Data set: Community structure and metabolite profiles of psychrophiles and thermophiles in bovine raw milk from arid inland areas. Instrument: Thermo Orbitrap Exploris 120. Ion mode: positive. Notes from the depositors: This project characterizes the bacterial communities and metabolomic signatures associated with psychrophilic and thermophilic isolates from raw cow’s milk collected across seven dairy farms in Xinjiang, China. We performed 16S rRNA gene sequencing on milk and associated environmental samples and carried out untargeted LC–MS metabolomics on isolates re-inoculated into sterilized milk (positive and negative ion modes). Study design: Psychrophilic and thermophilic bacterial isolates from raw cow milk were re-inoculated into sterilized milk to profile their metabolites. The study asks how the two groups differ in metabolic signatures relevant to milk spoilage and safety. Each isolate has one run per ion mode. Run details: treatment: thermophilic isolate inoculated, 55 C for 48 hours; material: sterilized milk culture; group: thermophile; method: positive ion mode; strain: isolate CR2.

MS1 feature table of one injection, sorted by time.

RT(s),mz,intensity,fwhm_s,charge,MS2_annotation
48,139.531,1.0e6,2,-,
48,533.157,9.6e5,2,2,
48,505.177,8.8e5,2,1,
48,667.229,8.6e5,3,1,
48,233.063,8.3e5,4,-,
48,280.996,7.6e5,2,-,
48,712.199,6.5e5,1,2,
48,116.071,6.1e5,1,-,
48,191.039,5.9e5,3,-,
48,289.057,4.0e6,2,2,
48,379.089,4.0e6,2,2,
48,290.076,3.9e6,2,2,
48,371.103,3.7e6,2,2,
48,200.044,3.5e6,2,2,
48,363.114,2.2e6,2,2,
48,282.087,1.9e6,2,2,
48,192.055,1.8e6,2,2,
48,127.039,1.7e6,2,1,
48,290.057,1.6e6,2,2,
48,298.062,1.6e6,1,2,
48,159.077,1.6e6,3,-,
48,486.067,1.5e6,2,1,
48,380.089,1.4e6,2,2,
48,208.030,1.3e6,2,2,
48,294.004,1.3e6,2,-,
48,163.060,1.2e6,3,-,
48,385.093,7.7e5,2,1,
48,275.993,7.3e5,3,-,
48,275.009,6.2e5,2,-,
48,138.512,5.9e5,2,-,
48,118.086,6.9e7,2,1,
48,325.113,7.4e6,3,1,
48,414.046,5.1e6,2,1,
48,324.014,4.2e6,2,1,
48,235.165,3.0e6,1,1,C10H23N2O4+
48,145.050,2.1e6,3,1,
48,116.071,1.9e6,2,-,
48,255.108,1.5e6,2,1,
48,289.092,9.6e5,2,1,
48,209.031,7.6e5,2,-,
48,143.082,6.4e5,2,-,
48,299.063,6.0e5,1,2,
49,136.062,1.0e7,3,1,
49,204.087,1.1e6,3,-,C8H14NO5+
49,271.082,6.4e5,2,1,
49,433.020,9.4e5,2,-,
49,270.967,8.2e5,2,-,
49,184.064,3.1e6,2,1,C5H14NO4S+
49,319.119,2.4e6,2,1,
49,465.208,9.9e5,3,-,
50,144.102,2.4e6,2,1,C7H14NO2+
50,119.090,1.5e6,1,-,
50,307.100,7.3e5,2,1,
51,224.128,2.1e6,4,1,C12H18NO3+
51,303.155,7.4e5,2,1,C13H23N2O6+
51,194.118,1.0e6,4,1,C11H16NO2+
51,113.035,6.5e5,1,1,
51,384.773,6.0e5,2,2,
52,243.183,4.7e6,3,2,
52,521.336,2.3e6,2,1,
52,485.359,1.3e6,2,1,C26H49N2O6+
52,132.102,7.2e5,1,-,C6H14NO2+
52,202.180,7.7e7,3,1,C11H24NO2+
52,158.154,1.4e6,3,1,
52,113.035,1.2e6,2,1,
52,221.170,1.1e6,2,2,
52,152.057,9.8e5,2,1,
52,268.104,7.8e5,3,1,
52,256.851,7.0e5,2,3,
52,439.330,6.9e5,1,1,
52,131.930,6.6e5,9,-,
52,265.196,6.0e5,2,2,
52,246.207,4.9e6,2,1,C13H28NO3+
52,284.099,8.0e5,2,1,C10H14N5O5+
53,172.957,1.5e6,9,1,
53,302.197,8.3e5,4,1,C15H28NO5+
54,132.102,1.2e6,3,1,C6H14NO2+
55,113.964,8.3e5,2,-,
58,113.964,1.8e6,3,-,
59,113.964,2.1e6,1,-,
59,111.020,7.6e5,11,-,
59,110.020,6.8e5,11,-,
60,113.964,2.2e6,1,-,
60,126.972,7.1e5,18,-,
60,137.988,6.3e5,22,1,
61,172.977,4.0e6,17,-,
61,100.510,6.2e5,10,-,
61,182.029,7.6e5,7,1,
62,113.964,2.3e6,1,-,
65,224.128,1.9e6,6,1,C12H18NO3+
66,113.964,2.3e6,3,-,
67,182.985,8.1e5,198,-,
67,141.959,1.8e6,82,1,
67,114.972,7.6e5,43,1,
67,113.035,6.1e5,1,1,
67,159.969,6.4e5,104,-,
68,113.035,9.2e5,1,1,
68,124.039,9.2e5,2,1,
68,137.046,7.9e5,2,1,
68,132.102,1.7e7,2,1,C6H14NO2+
68,202.180,1.5e7,2,1,4-Hydroxy-1-(2-hydroxyethyl)-2;2;6;6-tetramethylpiperidine; C11H23NO2 [M+H]+
68,243.183,3.9e6,3,2,
68,246.207,3.0e6,2,1,C13H28NO3+
68,152.057,2.3e6,2,1,C5H6N5O+
68,194.118,1.8e6,3,-,
68,284.099,1.7e6,2,1,C10H14N5O5+
68,485.359,1.6e6,2,1,C26H49N2O6+
68,268.104,1.4e6,2,1,
68,133.105,1.1e6,2,1,
68,252.109,8.7e5,2,1,
68,182.081,6.1e5,2,1,
68,282.120,6.0e5,2,1,
68,164.972,5.9e5,2,-,
69,127.050,6.6e5,3,1,C5H7N2O2+
71,181.026,8.2e5,3,-,
73,113.964,2.1e6,1,-,
76,195.123,8.0e5,4,1,
77,176.972,6.5e5,139,-,
77,110.020,8.2e5,15,-,
78,166.086,3.3e6,3,1,C9H12NO2+
78,120.081,1.1e6,3,1,C8H10N+
81,191.118,6.3e5,3,1,
81,130.967,6.1e5,117,1,
81,243.183,9.2e6,3,2,
81,158.961,3.9e6,142,1,
81,485.359,6.0e5,3,1,C26H49N2O6+
81,186.956,1.2e6,147,-,
81,111.020,7.4e5,20,-,
81,302.196,1.8e6,3,1,C15H28NO5+
82,113.964,2.2e6,16,-,
86,110.020,8.1e5,14,-,
90,221.170,1.1e6,6,2,
92,113.964,2.0e6,3,-,
99,113.964,1.9e6,1,-,
103,113.964,1.9e6,3,-,
104,235.144,6.4e5,7,1,
107,113.964,1.9e6,4,-,
113,113.964,1.9e6,9,-,
121,113.964,1.8e6,2,-,
121,110.020,6.1e5,2,-,
123,113.964,1.8e6,1,-,
127,113.964,2.0e6,13,1,
128,118.086,9.6e5,186,-,
128,110.020,7.4e5,11,-,
129,200.047,3.3e7,5,1,
129,154.042,4.6e6,6,1,C8H9ClN+
137,113.964,1.8e6,3,-,
141,113.964,1.7e6,2,-,
141,141.959,9.2e5,109,-,
142,110.020,6.4e5,15,-,
147,113.964,1.7e6,2,-,
149,113.964,1.6e6,1,-,
159,113.964,1.6e6,3,-,
159,110.020,6.0e5,18,-,
162,113.964,1.6e6,3,-,
162,114.091,2.1e6,6,1,
166,113.964,1.6e6,4,-,
168,113.964,1.6e6,7,-,
175,113.964,1.6e6,3,-,
187,113.964,1.5e6,3,-,
189,113.964,1.5e6,2,-,
192,130.159,1.3e6,7,1,
193,113.964,1.4e6,3,-,
194,113.964,1.5e6,2,-,
194,110.020,6.3e5,9,-,
197,113.964,1.4e6,2,-,
199,110.020,7.2e5,3,-,
200,113.964,1.5e6,4,-,
201,384.772,6.4e6,4,2,
201,256.851,9.4e6,4,3,
203,242.175,4.3e6,3,3,
203,316.212,2.2e6,5,1,C16H30NO5+
203,362.759,1.5e6,3,2,
203,113.964,1.4e6,6,-,
203,175.123,8.8e5,5,1,C11H15N2+
206,406.786,1.2e6,4,2,
207,271.526,1.7e6,4,3,
209,290.190,8.1e5,4,3,
212,300.199,3.0e6,3,2,
212,113.964,1.4e6,5,-,
213,599.391,1.3e6,3,1,
213,336.568,1.1e6,8,3,
213,252.678,1.7e6,8,2,
214,304.865,6.1e5,8,-,
215,351.578,1.3e6,11,3,
215,252.929,1.0e6,8,-,
215,526.362,2.0e6,13,-,
216,263.685,3.0e6,12,2,
216,351.244,2.0e6,12,-,
217,425.775,1.1e6,3,2,
217,850.543,7.1e5,3,1,
217,263.935,1.9e6,11,-,
217,284.186,1.8e6,3,3,
217,526.863,1.3e6,13,2,
218,441.788,3.5e6,5,2,
218,504.172,1.1e6,3,1,C21H30NO13+
218,300.199,6.5e6,3,2,
218,294.861,6.2e6,3,3,
219,599.391,1.4e6,3,1,
219,280.186,2.4e6,3,3,
219,113.964,1.4e6,5,-,
219,110.020,1.0e6,22,-,
219,419.775,7.9e5,2,2,
221,278.186,2.0e6,2,2,
221,309.537,8.9e5,3,3,
222,113.964,1.3e6,1,-,
223,595.167,7.0e5,3,1,
223,322.212,6.1e5,3,2,
224,565.156,5.2e6,3,1,C26H29O14+
224,292.443,8.0e5,10,-,
225,292.193,1.1e6,10,2,
225,583.378,6.4e5,11,2,
225,389.254,5.9e5,11,1,
226,113.964,1.2e6,2,-,
228,214.063,1.2e6,2,1,C10H13ClNO2+
229,113.964,1.2e6,3,-,
229,110.020,1.1e6,8,-,
230,332.872,1.2e6,3,3,
232,625.177,1.3e6,2,1,C28H33O16+
233,113.964,1.1e6,4,-,
235,149.117,2.1e6,3,1,C7H17O3+
235,171.099,1.1e6,3,1,
235,103.075,9.3e5,3,1,
236,235.181,2.1e6,8,1,C14H23N2O+
236,609.182,1.5e6,2,1,
236,110.020,1.3e6,7,-,
237,713.422,6.1e5,2,1,
237,357.215,1.7e6,2,2,
237,333.124,1.6e6,3,1,
238,433.113,1.4e6,2,1,
239,110.020,1.3e6,3,-,
241,463.124,2.2e6,3,1,C22H23O11+
242,110.020,1.4e6,5,-,
244,113.964,1.1e6,1,-,
244,198.128,3.7e6,2,1,C14H16N+
245,242.154,1.2e6,2,1,C16H20NO+
245,172.133,6.5e5,4,1,C9H18NO2+
246,194.116,1.1e6,4,1,C11H16NO2+
248,113.964,1.0e6,2,-,
248,430.244,1.4e6,2,1,
251,110.020,1.7e6,5,-,
251,113.964,9.9e5,2,-,
253,113.964,9.4e5,3,-,
253,110.020,1.6e6,2,-,
257,110.020,1.7e6,4,-,
257,113.964,8.8e5,2,-,
258,218.212,1.1e6,2,1,
258,118.086,5.9e5,4,-,
259,113.964,7.9e5,4,-,
261,239.089,4.7e6,3,1,
261,217.107,7.3e5,3,1,
262,272.113,7.4e5,2,1,
263,113.964,6.0e5,1,-,
265,113.964,6.5e5,4,-,
268,110.020,1.4e6,10,-,
268,113.964,6.9e5,2,-,
270,113.964,6.4e5,2,-,
275,113.964,6.7e5,5,-,
277,113.964,7.0e5,2,-,
279,286.129,7.8e5,2,1,
284,246.243,1.3e6,2,1,
284,113.964,7.7e5,8,1,
285,349.119,1.7e6,2,1,
287,113.964,7.5e5,3,-,
287,110.020,2.1e6,20,-,
288,124.087,7.9e5,23,-,C6H10N3+
289,313.126,2.0e6,2,1,
290,113.964,7.4e5,3,-,
291,110.020,2.1e6,5,-,
291,379.296,1.2e6,2,1,C22H39N2O3+
291,293.212,9.6e5,3,1,C18H29O3+
291,275.201,9.1e5,3,1,
292,609.281,8.9e5,3,1,Reserpine; C33H40N2O9 [M+H]+
294,110.020,2.1e6,1,-,
295,110.020,2.2e6,7,-,
295,124.087,8.6e5,7,-,C6H10N3+
297,226.181,4.1e6,2,1,C13H24NO2+
297,244.191,2.0e6,3,1,C13H26NO3+
297,266.173,1.2e6,2,1,C13H25NNaO3+
297,527.155,6.1e5,3,1,
297,331.082,3.2e6,2,1,
298,301.071,9.5e5,3,1,
300,124.087,9.2e5,5,-,C6H10N3+
302,110.020,2.1e6,1,-,
302,124.087,9.3e5,1,-,C6H10N3+
303,242.285,1.0e6,2,1,C16H36N+
303,318.301,1.3e6,2,1,
304,124.087,9.8e5,2,-,C6H10N3+
305,236.162,6.1e5,4,1,
306,251.201,1.1e6,3,1,C16H27O2+
306,269.211,6.5e5,3,1,C16H29O3+
306,113.964,6.4e5,8,-,
308,415.202,1.4e6,2,1,
308,274.274,1.8e7,2,1,C16H36NO2+
308,110.020,2.5e6,7,-,
308,111.020,2.1e6,14,-,
309,318.301,6.3e6,3,1,
309,230.248,5.0e6,3,1,
310,383.080,6.2e5,2,1,
310,163.039,3.7e6,4,1,
310,124.087,1.3e6,8,-,C6H10N3+
310,111.519,1.1e6,3,-,
310,290.269,7.2e5,2,1,
310,362.327,1.2e6,3,1,C20H44NO4+
310,110.020,2.7e6,2,-,
310,399.163,1.4e6,3,1,C17H28NaO9+
312,139.112,9.6e5,3,1,
313,124.087,1.5e6,2,-,C6H10N3+
313,272.259,8.5e5,2,1,C16H34NO2+
316,110.020,2.6e6,2,-,
316,288.290,2.4e8,2,1,
316,124.087,1.5e6,3,-,C6H10N3+
316,332.316,1.4e6,2,1,C19H42NO3+
316,154.990,6.3e5,261,-,
316,244.264,2.1e7,2,1,C15H34NO+
316,118.086,5.9e5,3,-,
316,496.340,1.2e7,20,1,LPC 16:0; C24H50NO7P [M+H]+
317,518.322,6.1e5,21,-,LPC 16:0; C24H50NO7P [M+Na]+
318,110.020,2.4e6,16,-,
319,112.019,1.0e6,1,-,
319,223.097,8.4e5,2,1,
319,310.272,7.8e5,2,1,
319,288.290,2.0e8,2,1,
319,149.023,2.1e6,3,1,
319,268.264,1.0e6,2,1,
320,124.087,1.6e6,4,-,C6H10N3+
320,291.196,7.5e5,3,1,
320,286.274,1.2e6,3,1,C17H36NO2+
320,214.253,8.8e5,3,1,
321,244.264,2.1e7,2,1,C15H34NO+
321,332.316,3.5e6,2,1,C19H42NO3+
321,304.285,2.8e6,3,1,C17H38NO3+
321,228.196,2.0e7,4,1,C13H26NO2+
321,112.018,1.3e6,12,-,
321,193.159,1.3e6,4,1,C13H21O+
321,211.169,1.1e6,4,1,C13H23O2+
321,175.148,9.8e5,4,1,C13H19+
322,443.233,7.9e6,2,1,
322,250.178,1.0e7,4,1,
322,163.112,2.4e6,2,1,C11H15O+
322,316.285,2.0e6,3,1,C18H38NO3+
323,336.261,1.6e6,5,3,
324,279.094,1.3e6,3,1,
325,286.274,4.1e6,2,1,C17H36NO2+
325,258.279,6.7e5,2,1,
326,509.276,1.8e6,3,1,
326,324.236,3.1e6,2,1,C19H34NOS+
326,485.200,1.1e6,2,1,C21H34NaO11+
329,223.064,6.5e5,3,-,
329,327.142,6.4e5,2,1,
331,318.301,3.5e6,3,1,
331,302.306,1.9e6,2,1,C18H40NO2+
331,112.018,1.4e6,1,-,
332,158.154,3.5e6,3,1,C9H20NO+
332,258.279,8.8e5,3,1,
333,110.020,1.7e6,19,-,
335,111.020,3.2e6,18,-,
337,112.019,1.2e6,1,-,
337,312.290,6.4e5,2,1,
337,328.285,7.0e5,3,1,C19H38NO3+
338,293.212,8.2e5,4,1,C18H29O3+
338,112.019,1.3e6,1,-,
338,360.348,7.5e5,2,1,
338,316.321,1.3e8,2,1,C19H42NO2+
338,362.298,1.8e6,3,2,
339,522.356,2.2e6,16,1,LPC 18:1; C26H52NO7P [M+H]+
339,272.295,1.0e7,2,1,C17H38NO+
339,100.011,1.6e6,1,-,
339,571.237,7.1e5,2,1,C25H40NaO13+
340,437.194,7.4e5,2,1,
341,172.170,7.7e5,2,1,C10H22NO+
342,112.018,1.4e6,6,-,
342,338.303,5.8e5,3,1,C19H41NNaO2+
342,111.020,3.3e6,5,-,
342,124.087,2.2e6,5,-,C6H10N3+
342,362.298,5.7e6,3,2,
342,111.519,2.8e6,31,-,
342,723.588,1.1e6,3,1,
342,594.377,9.2e5,12,-,
342,360.348,1.8e6,2,1,C21H46NO3+
342,100.011,1.6e6,22,-,
342,157.989,7.0e5,49,-,
343,332.316,1.5e6,3,1,C19H42NO3+
343,272.295,9.9e6,2,1,C17H38NO+
344,345.605,7.5e5,7,-,
344,340.285,5.9e5,3,2,
345,124.087,2.0e6,2,-,C6H10N3+
345,327.009,6.1e5,4,1,C9H19Cl3O4P+
346,111.020,2.7e6,2,-,
346,314.306,2.4e6,2,1,C19H40NO2+
346,330.301,8.6e5,3,1,C19H40NO3+
348,111.020,3.0e6,2,-,
348,124.087,2.4e6,3,-,C6H10N3+
348,393.287,1.6e7,3,1,
348,376.260,1.4e7,3,1,C21H34N3O3+
348,398.242,1.4e7,3,1,
348,421.318,7.6e6,3,1,
348,768.539,9.0e5,2,1,
348,773.494,6.8e5,2,1,
349,657.274,6.1e5,2,1,C29H46NaO15+
